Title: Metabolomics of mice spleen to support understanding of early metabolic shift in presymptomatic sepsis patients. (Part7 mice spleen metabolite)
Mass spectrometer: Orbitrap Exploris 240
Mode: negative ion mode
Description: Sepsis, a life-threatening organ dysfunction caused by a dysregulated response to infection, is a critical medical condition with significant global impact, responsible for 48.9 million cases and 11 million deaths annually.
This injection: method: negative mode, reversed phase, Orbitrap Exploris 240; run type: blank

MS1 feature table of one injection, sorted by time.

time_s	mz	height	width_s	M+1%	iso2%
485	494.816	2.9e4	44	-	-
485	201.911	2.4e4	4	-	-
485	435.206	8.9e4	3	-	-
485	487.994	6.0e4	3	-	-
485	451.808	4.2e4	14	-	-
485	159.008	2.3e4	7	-	-
486	324.908	4.1e4	79	-	-
486	496.790	4.1e4	31	-	-
486	402.867	3.6e4	62	-	-
486	616.768	3.6e4	33	-	-
487	102.933	7.4e4	4	-	-
487	440.886	7.3e4	39	-	-
487	369.986	6.3e4	3	-	-
487	404.114	5.0e4	3	-	-
487	523.775	4.6e4	34	-	-
487	530.792	3.8e4	49	-	-
487	371.983	3.3e4	3	-	-
487	117.000	3.3e4	35	-	-
487	481.793	3.1e4	16	-	-
487	355.849	3.1e4	20	-	-
487	309.172	3.1e4	3	-	-
487	119.033	2.6e4	18	-	-
487	505.801	4.0e4	54	-	-
487	338.022	3.9e4	3	-	-
487	179.903	3.0e4	18	-	-
487	340.203	2.7e4	7	-	-
487	149.004	2.5e4	7	-	-
488	411.305	9.4e4	3	-	-
488	316.875	7.9e4	115	-	-
488	457.311	6.7e4	3	-	-
488	155.897	4.3e4	61	-	-
488	294.880	4.2e4	59	-	-
488	488.808	2.8e4	7	-	-
488	162.933	2.3e4	10	-	-
489	204.018	4.6e4	59	-	-
489	75.009	2.9e4	5	-	-
489	526.851	5.4e4	20	-	-
489	224.909	4.7e4	64	-	-
489	342.854	3.8e4	22	-	-
489	209.919	3.4e4	8	-	-
489	147.942	3.0e4	24	-	-
489	189.940	2.6e4	14	-	-
489	666.768	2.2e4	7	-	-
490	102.934	6.9e4	7	-	-
490	404.954	3.5e4	9	-	-
490	248.922	2.9e4	9	-	-
491	200.859	6.6e4	3	-	-
491	198.932	4.8e4	32	-	-
491	165.844	4.5e4	52	-	-
491	147.947	4.4e4	4	-	-
491	260.917	4.3e4	66	-	-
491	557.813	3.3e4	10	-	-
491	365.885	3.2e4	5	-	-
491	385.163	3.1e4	5	-	-
491	174.951	3.0e4	7	-	-
491	285.853	2.9e4	4	-	-
491	86.947	2.7e4	9	-	-
491	532.789	2.6e4	7	-	-
491	161.850	9.6e4	57	-	-
491	216.864	8.0e4	50	-	-
491	328.904	7.9e4	84	-	-
491	241.914	5.8e4	5	-	-
491	295.138	3.9e4	9	-	-
491	678.797	3.8e4	37	-	-
491	297.925	3.8e4	36	-	-
491	573.789	3.4e4	17	-	-
491	602.766	3.0e4	15	-	-
491	102.957	3.0e4	8	-	-
491	403.850	2.9e4	8	-	-
491	468.816	2.2e4	7	-	-
492	213.873	9.4e4	55	-	-
492	165.933	4.8e4	49	-	-
492	134.988	2.7e4	15	-	-
492	407.879	2.5e4	6	-	-
492	103.040	2.4e4	5	-	-
493	199.900	4.0e4	65	-	-
493	302.874	3.3e4	18	-	-
493	158.893	3.0e4	20	-	-
493	408.843	3.0e4	6	-	-
493	497.850	4.0e4	55	-	-
493	202.929	3.4e4	8	-	-
493	105.017	3.3e4	12	-	-
493	141.868	3.2e4	12	-	-
493	166.994	2.5e4	7	-	-
494	256.921	4.2e4	33	-	-
494	309.857	3.9e4	45	-	-
494	437.222	3.3e4	4	-	-
494	147.939	3.2e4	26	-	-
494	251.938	3.1e4	13	-	-
494	187.098	2.8e4	16	-	-
494	233.890	2.5e4	8	-	-
494	790.696	2.5e4	8	-	-
495	481.793	2.9e4	5	-	-
495	223.951	2.9e4	5	-	-
495	84.991	2.4e4	7	-	-
495	130.875	2.4e4	8	-	-
495	396.891	9.2e4	88	-	-
495	592.837	7.4e4	51	-	-
495	164.895	4.0e4	40	-	-
495	464.880	2.9e4	12	-	-
